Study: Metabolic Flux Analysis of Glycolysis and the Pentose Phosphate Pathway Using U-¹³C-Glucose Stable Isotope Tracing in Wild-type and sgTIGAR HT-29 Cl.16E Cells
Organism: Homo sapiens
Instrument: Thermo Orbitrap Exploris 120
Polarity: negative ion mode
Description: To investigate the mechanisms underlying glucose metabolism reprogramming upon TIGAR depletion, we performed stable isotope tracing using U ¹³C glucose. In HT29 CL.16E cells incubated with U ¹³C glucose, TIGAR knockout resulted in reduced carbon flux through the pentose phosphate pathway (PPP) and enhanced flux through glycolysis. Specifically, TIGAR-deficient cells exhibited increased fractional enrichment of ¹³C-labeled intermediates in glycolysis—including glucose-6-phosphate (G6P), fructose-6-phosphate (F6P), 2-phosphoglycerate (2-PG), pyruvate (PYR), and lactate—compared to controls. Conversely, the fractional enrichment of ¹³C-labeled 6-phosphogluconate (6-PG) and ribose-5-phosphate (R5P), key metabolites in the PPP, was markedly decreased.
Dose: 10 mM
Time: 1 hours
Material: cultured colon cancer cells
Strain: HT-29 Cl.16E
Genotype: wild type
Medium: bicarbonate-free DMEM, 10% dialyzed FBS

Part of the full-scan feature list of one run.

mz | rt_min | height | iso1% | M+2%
168.9894 | 4.10 | 7.1e5 | 5 | -
300.0395 | 4.10 | 5.0e5 | - | -
224.9589 | 4.10 | 2.8e5 | - | -
146.9660 | 4.11 | 4.6e5 | - | -
293.0328 | 4.11 | 4.3e5 | - | -
217.9524 | 4.11 | 3.4e5 | - | -
164.0717 | 4.11 | 3.1e5 | - | -
139.0433 | 4.11 | 1.8e6 | - | -
117.0194 | 4.11 | 9.7e5 | - | -
116.9286 | 4.11 | 4.7e5 | - | -
77.0155 | 4.11 | 2.4e5 | - | -
596.9451 | 4.11 | 2.1e5 | - | -
587.0261 | 4.11 | 2.0e5 | - | -
440.0293 | 4.11 | 1.8e5 | - | -
74.0247 | 4.11 | 8.8e5 | - | -
114.0561 | 4.11 | 7.0e5 | - | -
580.9712 | 4.11 | 6.0e5 | - | -
92.0345 | 4.11 | 5.3e5 | - | -
249.0221 | 4.11 | 4.3e5 | - | -
433.9746 | 4.11 | 3.5e5 | - | -
727.9675 | 4.11 | 2.3e5 | - | -
558.9891 | 4.11 | 2.3e5 | - | -
160.9355 | 4.11 | 2.0e5 | - | -
193.0822 | 4.11 | 2.0e5 | - | -
436.1131 | 4.12 | 1.6e6 | 15 | -
418.0007 | 4.12 | 1.1e6 | - | -
424.0555 | 4.12 | 9.6e5 | - | -
126.0117 | 4.12 | 8.5e5 | - | -
564.9974 | 4.12 | 7.5e5 | - | -
571.0523 | 4.12 | 5.0e5 | - | -
543.0153 | 4.12 | 4.3e5 | - | -
711.9942 | 4.12 | 2.5e5 | - | -
442.1333 | 4.12 | 2.4e5 | - | -
298.1298 | 4.12 | 2.2e5 | - | -
284.0224 | 4.12 | 2.2e5 | - | -
106.9809 | 4.12 | 2.1e5 | - | -
641.0906 | 4.12 | 2.0e5 | - | -
173.0533 | 4.12 | 1.6e6 | - | -
215.0399 | 4.12 | 1.6e6 | - | -
241.0920 | 4.12 | 1.4e6 | - | -
125.0068 | 4.12 | 1.4e6 | - | -
259.0483 | 4.12 | 8.1e5 | - | -
283.1028 | 4.12 | 6.3e5 | - | -
272.0033 | 4.12 | 6.1e5 | - | -
125.0045 | 4.12 | 5.3e5 | - | -
430.1102 | 4.12 | 4.9e5 | - | -
500.0039 | 4.12 | 4.0e5 | - | -
85.0043 | 4.12 | 3.9e5 | - | -
278.0578 | 4.12 | 2.8e5 | - | -
112.0517 | 4.13 | 1.2e6 | - | -
181.9660 | 4.13 | 8.6e5 | - | -
353.0071 | 4.13 | 7.9e5 | - | -
359.0620 | 4.13 | 7.0e5 | - | -
588.0614 | 4.13 | 5.0e5 | - | -
506.0586 | 4.13 | 4.8e5 | - | -
676.1199 | 4.13 | 4.7e5 | - | -
594.1161 | 4.13 | 2.8e5 | - | -
99.0064 | 4.13 | 2.5e5 | - | -
416.0529 | 4.13 | 1.9e6 | - | -
255.0567 | 4.13 | 1.7e6 | - | -
334.0497 | 4.13 | 1.7e6 | - | -
580.0590 | 4.13 | 1.7e6 | - | -
763.0228 | 4.13 | 1.6e6 | - | -
845.0257 | 4.13 | 1.3e6 | - | -
744.0649 | 4.13 | 1.2e6 | - | -
648.0623 | 4.13 | 1.1e6 | - | -
1026.0405 | 4.14 | 1.3e6 | - | -
498.0557 | 4.14 | 1.3e6 | - | -
693.1291 | 4.14 | 9.2e5 | - | -
933.0842 | 4.14 | 9.1e5 | - | -
447.0350 | 4.14 | 6.5e5 | - | -
77.5592 | 4.14 | 6.0e5 | - | -
118.9696 | 4.14 | 1.8e6 | - | -
662.0617 | 4.14 | 1.8e6 | - | -
829.0782 | 4.14 | 1.8e6 | - | -
198.9755 | 4.14 | 1.6e6 | - | -
911.0808 | 4.14 | 1.2e6 | - | -
252.0466 | 4.14 | 6.4e5 | - | -
78.2320 | 4.14 | 5.2e5 | - | -
854.9997 | 4.15 | 1.5e6 | - | -
446.9818 | 4.15 | 1.5e6 | - | -
607.3358 | 4.15 | 1.1e6 | - | -
937.0026 | 4.15 | 1.1e6 | - | -
308.0307 | 4.15 | 7.5e5 | - | -
1032.0956 | 4.15 | 9.1e5 | - | -
291.0074 | 4.16 | 1.6e6 | - | -
223.0271 | 4.16 | 1.2e6 | - | -
373.0104 | 4.16 | 1.7e6 | - | -
200.9726 | 4.16 | 9.4e5 | - | -
88.6722 | 4.16 | 9.0e5 | - | -
158.2600 | 4.16 | 6.7e5 | - | -
633.0087 | 4.16 | 1.6e6 | - | -
800.0493 | 4.16 | 1.5e6 | - | -
127.0013 | 4.17 | 1.4e6 | - | -
117.2580 | 4.17 | 5.8e5 | - | -
701.0226 | 4.17 | 1.4e6 | - | -
932.5285 | 4.17 | 1.3e6 | - | -
1031.0268 | 4.17 | 8.0e5 | - | -
619.0194 | 4.18 | 1.8e6 | - | -
537.0168 | 4.18 | 1.5e6 | - | -
692.9912 | 4.18 | 1.3e6 | - | -
607.3334 | 4.18 | 1.2e6 | - | -
921.0492 | 4.19 | 1.4e6 | - | -
964.0561 | 4.19 | 1.2e6 | - | -
1003.5534 | 4.19 | 1.1e6 | - | -
783.0258 | 4.19 | 7.3e5 | - | -
76.2561 | 4.19 | 9.6e5 | - | -
137.7590 | 4.19 | 8.7e5 | - | -
178.7610 | 4.19 | 7.2e5 | - | -
529.0696 | 4.20 | 1.5e6 | - | -
813.0150 | 4.20 | 1.0e6 | - | -
96.7570 | 4.20 | 7.4e5 | - | -
117.2580 | 4.20 | 7.0e5 | - | -
97.7837 | 4.20 | 6.6e5 | - | -
1015.0324 | 4.21 | 1.2e6 | - | -
223.0126 | 4.22 | 1.2e6 | - | -
949.0228 | 4.22 | 6.6e5 | - | -
305.0381 | 4.22 | 1.1e6 | - | -
973.5291 | 4.23 | 1.7e6 | - | -
879.5459 | 4.23 | 9.5e5 | - | -
891.0250 | 4.23 | 1.9e6 | - | -
472.0370 | 4.23 | 1.2e6 | - | -
96.7570 | 4.23 | 7.4e5 | - | -
607.3247 | 4.24 | 1.1e6 | - | -
633.0082 | 4.25 | 1.4e6 | - | -
591.0245 | 4.25 | 8.4e5 | - | -
455.0136 | 4.25 | 1.4e6 | - | -
1015.0323 | 4.25 | 8.7e5 | - | -
269.9268 | 4.25 | 6.5e5 | - | -
387.0038 | 4.25 | 9.7e5 | - | -
879.0151 | 4.25 | 7.3e5 | - | -
158.2598 | 4.25 | 5.2e5 | - | -
124.0016 | 4.26 | 8.5e5 | - | -
822.0060 | 4.26 | 1.5e6 | - | -
715.0704 | 4.26 | 8.5e5 | - | -
891.5262 | 4.26 | 6.3e5 | - | -
879.5459 | 4.27 | 1.3e6 | - | -
813.0149 | 4.27 | 1.2e6 | - | -
209.0043 | 4.27 | 4.9e5 | - | -
850.0230 | 4.28 | 8.8e5 | - | -
106.7838 | 4.28 | 1.2e6 | - | -
657.9997 | 4.28 | 1.1e6 | - | -
1045.0557 | 4.28 | 8.3e5 | - | -
305.0134 | 4.29 | 1.5e6 | - | -
76.2561 | 4.29 | 6.2e5 | - | -
895.0186 | 4.30 | 6.3e5 | - | -
551.0596 | 4.30 | 1.4e6 | - | -
600.0309 | 4.30 | 8.9e5 | - | -
190.0155 | 4.30 | 7.8e5 | - | -
764.0367 | 4.30 | 7.7e5 | - | -
682.0333 | 4.31 | 8.8e5 | - | -
365.0314 | 4.31 | 5.7e5 | - | -
108.0124 | 4.31 | 9.6e5 | - | -
518.0279 | 4.31 | 8.1e5 | - | -
436.0245 | 4.31 | 7.3e5 | - | -
1026.0100 | 4.32 | 9.9e5 | 74 | -
308.0308 | 4.32 | 8.1e5 | - | -
82.0035 | 4.32 | 4.0e5 | - | -
986.0115 | 4.32 | 1.4e6 | - | -
891.5266 | 4.32 | 1.1e6 | - | -
403.0000 | 4.32 | 8.5e5 | - | -
607.3235 | 4.32 | 7.2e5 | - | -
76.2561 | 4.32 | 5.1e5 | - | -
903.5073 | 4.34 | 6.1e5 | - | -
328.9844 | 4.34 | 4.6e5 | - | -
485.0032 | 4.34 | 1.2e6 | - | -
932.5280 | 4.34 | 1.1e6 | - | -
591.0245 | 4.34 | 8.7e5 | - | -
780.0009 | 4.34 | 8.1e5 | - | -
850.0229 | 4.34 | 7.5e5 | - | -
783.0261 | 4.34 | 4.8e5 | - | -
100.3347 | 4.34 | 2.7e5 | - | -
283.0285 | 4.35 | 7.4e5 | - | -
732.0155 | 4.35 | 5.1e5 | - | -
1027.0120 | 4.35 | 3.9e5 | - | -
568.0091 | 4.35 | 6.6e5 | - | -
554.0070 | 4.35 | 5.0e5 | - | -
987.0141 | 4.35 | 4.2e5 | - | -
977.0207 | 4.36 | 5.9e5 | - | -
944.0065 | 4.36 | 1.1e6 | - | -
891.5267 | 4.36 | 6.6e5 | - | -
944.5085 | 4.36 | 6.3e5 | - | -
472.0036 | 4.36 | 5.8e5 | - | -
862.5056 | 4.36 | 4.1e5 | - | -
130.0873 | 4.36 | 3.2e5 | - | -
983.1781 | 4.36 | 2.6e5 | - | -
447.0348 | 4.37 | 8.5e5 | - | -
99.0063 | 4.37 | 5.2e5 | - | -
70.4491 | 4.37 | 7.1e5 | - | -
575.9968 | 4.37 | 5.0e5 | - | -
76.2561 | 4.37 | 3.7e5 | - | -
141.0139 | 4.38 | 1.7e6 | - | -
423.1119 | 4.38 | 1.2e6 | - | -
263.0125 | 4.38 | 6.1e5 | - | -
305.0382 | 4.38 | 4.4e5 | - | -
821.5040 | 4.38 | 4.0e5 | - | -
96.7570 | 4.38 | 2.9e5 | - | -
410.9872 | 4.38 | 1.7e6 | - | -
91.0504 | 4.38 | 5.8e5 | - | -
247.0450 | 4.38 | 4.1e5 | - | -
814.0184 | 4.38 | 4.1e5 | - | -
1015.0318 | 4.38 | 3.4e5 | - | -
823.0080 | 4.38 | 3.0e5 | - | -
345.0154 | 4.39 | 1.2e6 | - | -
225.9945 | 4.39 | 6.7e5 | - | -
985.5099 | 4.39 | 6.4e5 | - | -
179.0561 | 4.39 | 4.9e5 | - | -
320.9970 | 4.39 | 3.9e5 | - | -
135.0299 | 4.39 | 3.1e5 | - | -
209.0044 | 4.39 | 3.0e5 | - | -
82.1115 | 4.39 | 2.1e5 | - | -
492.9903 | 4.39 | 1.6e6 | - | -
492.0510 | 4.39 | 1.2e6 | - | -
862.0036 | 4.39 | 8.3e5 | 44 | -
307.9976 | 4.39 | 6.2e5 | - | -
551.0596 | 4.39 | 5.8e5 | - | -
820.0631 | 4.39 | 5.8e5 | - | -
996.9893 | 4.39 | 5.5e5 | 62 | -
212.0540 | 4.39 | 4.0e5 | - | -
469.0510 | 4.39 | 3.9e5 | - | -
447.0664 | 4.39 | 2.6e5 | - | -
100.3346 | 4.39 | 1.9e5 | - | -
427.0186 | 4.39 | 1.2e6 | - | -
656.0571 | 4.39 | 9.5e5 | - | -
873.9844 | 4.39 | 8.0e5 | - | -
328.0450 | 4.39 | 5.2e5 | - | -
130.0510 | 4.39 | 3.1e5 | - | -
510.0250 | 4.39 | 2.8e5 | - | -
411.9905 | 4.39 | 2.6e5 | - | -
91.2231 | 4.39 | 2.6e5 | - | -
750.9802 | 4.40 | 4.9e5 | - | -
956.4896 | 4.40 | 4.1e5 | - | -
1037.9899 | 4.40 | 4.1e5 | - | -
896.0216 | 4.40 | 2.1e5 | - | -
141.0133 | 4.41 | 1.4e6 | - | -
141.0254 | 4.41 | 3.2e5 | - | -
305.0788 | 4.41 | 2.2e5 | - | -
828.9893 | 4.41 | 2.1e5 | - | -
657.0600 | 4.41 | 1.9e5 | - | -
850.5251 | 4.41 | 1.9e5 | - | -
738.0600 | 4.41 | 8.6e5 | - | -
231.0487 | 4.41 | 3.3e5 | - | -
100.0404 | 4.41 | 3.1e5 | - | -
607.3401 | 4.41 | 2.0e5 | - | -
101.0607 | 4.41 | 2.0e5 | - | -
574.0539 | 4.42 | 1.2e6 | - | -
249.0163 | 4.42 | 4.8e5 | - | -
902.0657 | 4.42 | 3.8e5 | - | -
984.0688 | 4.42 | 2.9e5 | - | -
493.9940 | 4.42 | 2.3e5 | - | -
248.0376 | 4.42 | 2.2e5 | - | -
614.9862 | 4.42 | 2.1e5 | - | -
961.0015 | 4.42 | 1.8e5 | - | -
141.1312 | 4.42 | 2.3e5 | - | -
951.9936 | 4.42 | 2.3e5 | - | -
1009.4708 | 4.42 | 2.1e5 | - | -
792.4832 | 4.43 | 3.4e5 | - | -
112.9225 | 4.43 | 2.6e5 | - | -
493.0544 | 4.43 | 2.3e5 | - | -
410.0479 | 4.43 | 8.6e5 | - | -
914.9866 | 4.43 | 5.6e5 | - | -
885.9650 | 4.43 | 4.4e5 | - | -
668.9771 | 4.43 | 3.0e5 | - | -
739.5012 | 4.43 | 2.0e5 | - | -
112.0517 | 4.43 | 6.7e5 | - | -
874.4863 | 4.43 | 3.8e5 | - | -
73.0295 | 4.43 | 2.7e5 | - | -
955.9876 | 4.44 | 4.8e5 | - | -
651.0082 | 4.44 | 2.4e5 | - | -
799.9688 | 4.44 | 2.2e5 | - | -
800.0161 | 4.44 | 2.2e5 | - | -
863.0057 | 4.44 | 2.2e5 | - | -
446.9817 | 4.44 | 1.8e5 | - | -
832.9831 | 4.45 | 8.7e5 | 61 | -
926.9668 | 4.45 | 8.2e5 | - | -
1008.9692 | 4.45 | 7.5e5 | - | -
791.9818 | 4.45 | 7.4e5 | - | -
967.9678 | 4.45 | 4.1e5 | 60 | -
762.9609 | 4.45 | 3.1e5 | - | -
881.9717 | 4.45 | 2.5e5 | - | -
814.0187 | 4.45 | 2.3e5 | - | -
718.0132 | 4.45 | 4.1e5 | - | -
991.9293 | 4.45 | 2.6e5 | - | -
938.9476 | 4.45 | 2.3e5 | - | -
659.0012 | 4.45 | 2.2e5 | - | -
856.9440 | 4.45 | 1.8e5 | - | -
636.0099 | 4.46 | 4.6e5 | - | -
114.0561 | 4.46 | 4.4e5 | - | -
979.9487 | 4.46 | 2.5e5 | - | -
641.0903 | 4.46 | 2.5e5 | - | -
856.0781 | 4.46 | 2.6e5 | - | -
1020.9502 | 4.46 | 2.3e5 | - | -
963.9742 | 4.46 | 2.0e5 | - | -
922.9732 | 4.46 | 1.8e5 | - | -
143.9914 | 4.47 | 1.3e6 | - | -
390.0006 | 4.47 | 7.2e5 | - | -
590.9674 | 4.47 | 2.1e5 | - | -
217.0030 | 4.47 | 5.7e5 | - | -
860.9947 | 4.48 | 2.8e5 | - | -
836.9763 | 4.48 | 2.8e5 | - | -
886.4669 | 4.48 | 2.8e5 | - | -
201.0255 | 4.48 | 1.3e6 | 11 | -
778.9919 | 4.48 | 3.0e5 | - | -
696.9890 | 4.48 | 2.5e5 | - | -
840.9698 | 4.48 | 2.1e5 | - | -
423.1120 | 4.48 | 2.1e5 | - | -
443.1406 | 4.48 | 2.1e5 | - | -
804.4642 | 4.48 | 2.0e5 | - | -
195.0509 | 4.49 | 1.0e6 | - | -
754.9735 | 4.49 | 3.7e5 | - | -
897.9457 | 4.49 | 2.6e5 | - | -
857.4463 | 4.49 | 1.9e5 | - | -
852.9506 | 4.49 | 1.9e5 | - | -
119.0170 | 4.49 | 7.6e5 | - | -
844.9639 | 4.49 | 5.7e5 | - | -
672.9704 | 4.49 | 3.1e5 | - | -
305.0346 | 4.49 | 1.8e5 | - | -
235.9737 | 4.50 | 2.0e5 | - | -
88.0404 | 4.51 | 1.0e6 | - | -
730.0493 | 4.51 | 8.9e5 | 16 | 9
76.0311 | 4.51 | 3.1e5 | - | -
812.0526 | 4.51 | 2.5e5 | 28 | -
161.0455 | 4.51 | 2.0e5 | - | -
566.0432 | 4.51 | 1.5e6 | 17 | 14
648.0462 | 4.51 | 1.0e6 | 24 | 14
918.0168 | 4.51 | 2.4e5 | - | -
335.1477 | 4.51 | 1.9e5 | - | -
484.0401 | 4.52 | 1.7e6 | 11 | 10
672.0075 | 4.52 | 5.5e5 | 14 | -
754.0105 | 4.52 | 4.1e5 | 19 | -
134.0472 | 4.52 | 3.9e5 | - | -
590.0044 | 4.52 | 3.4e5 | - | -
836.0138 | 4.52 | 2.9e5 | 32 | -
76.0315 | 4.52 | 1.1e6 | - | -
238.0309 | 4.52 | 1.1e6 | 7 | 9
663.0572 | 4.52 | 4.7e5 | 16 | 16
416.0527 | 4.52 | 2.8e5 | - | -
119.0170 | 4.53 | 1.3e6 | - | -
185.0543 | 4.53 | 1.1e6 | - | -
417.0480 | 4.53 | 6.1e5 | 12 | 16
85.0043 | 4.53 | 4.6e5 | - | -
154.9474 | 4.53 | 4.5e5 | - | -
769.0211 | 4.53 | 3.0e5 | 23 | -
687.0183 | 4.53 | 2.9e5 | - | -
334.0497 | 4.53 | 2.5e5 | - | -
745.0602 | 4.53 | 2.3e5 | 30 | -
253.0418 | 4.53 | 2.0e5 | - | -
851.0248 | 4.53 | 2.0e5 | - | -
524.0329 | 4.53 | 1.9e5 | - | -
581.0539 | 4.53 | 5.4e5 | 18 | 16
261.0527 | 4.53 | 5.2e5 | - | -
499.0509 | 4.53 | 5.1e5 | 19 | 16
335.0450 | 4.53 | 4.9e5 | - | -
259.0912 | 4.53 | 2.6e5 | - | -
596.0646 | 4.53 | 2.3e5 | - | -
678.0679 | 4.53 | 2.3e5 | - | -
124.0074 | 4.53 | 2.2e5 | - | -
236.0653 | 4.53 | 2.1e5 | - | -
215.0650 | 4.53 | 1.7e6 | 7 | 5
159.0023 | 4.53 | 1.5e6 | - | -
221.0307 | 4.53 | 1.3e6 | 5 | -
185.0544 | 4.53 | 1.3e6 | - | -
251.0762 | 4.53 | 1.2e6 | 12 | 13
196.9943 | 4.53 | 9.7e5 | - | -
573.1153 | 4.53 | 4.9e5 | 27 | -
178.9837 | 4.53 | 4.8e5 | - | -
341.1089 | 4.53 | 4.6e5 | - | -
229.0806 | 4.53 | 2.4e5 | - | -
514.0617 | 4.53 | 2.0e5 | - | -
129.0194 | 4.53 | 2.0e5 | - | -
327.0463 | 4.53 | 2.0e5 | - | -
292.0650 | 4.53 | 1.9e5 | - | -
784.0326 | 4.53 | 1.9e5 | - | -
201.0711 | 4.54 | 1.4e6 | - | -
128.0353 | 4.54 | 1.3e6 | - | -
203.0285 | 4.54 | 1.2e6 | - | -
170.0435 | 4.54 | 1.1e6 | 6 | 18
89.0244 | 4.54 | 8.6e5 | - | -
154.9474 | 4.54 | 7.5e5 | - | -
179.0561 | 4.54 | 4.2e5 | - | -
173.0180 | 4.54 | 4.1e5 | - | -
177.0405 | 4.54 | 3.8e5 | - | -
176.0441 | 4.54 | 3.0e5 | - | -
92.0345 | 4.54 | 2.2e5 | - | -
298.1296 | 4.54 | 2.0e5 | - | -
112.9856 | 4.54 | 2.0e5 | - | -
85.0295 | 4.54 | 1.9e5 | - | -
342.0571 | 4.54 | 1.9e5 | - | -
135.0299 | 4.54 | 7.8e5 | - | -
172.9579 | 4.54 | 4.8e5 | - | -
293.0044 | 4.54 | 4.4e5 | - | -
251.0633 | 4.54 | 3.2e5 | - | -
152.9958 | 4.54 | 3.0e5 | - | -
130.0510 | 4.54 | 2.7e5 | - | -
265.0919 | 4.54 | 2.3e5 | - | -
243.0730 | 4.54 | 2.1e5 | - | -
488.0851 | 4.55 | 2.8e5 | - | -
570.0883 | 4.55 | 2.8e5 | - | -
280.0286 | 4.55 | 2.4e5 | - | -
652.0913 | 4.55 | 2.0e5 | - | -
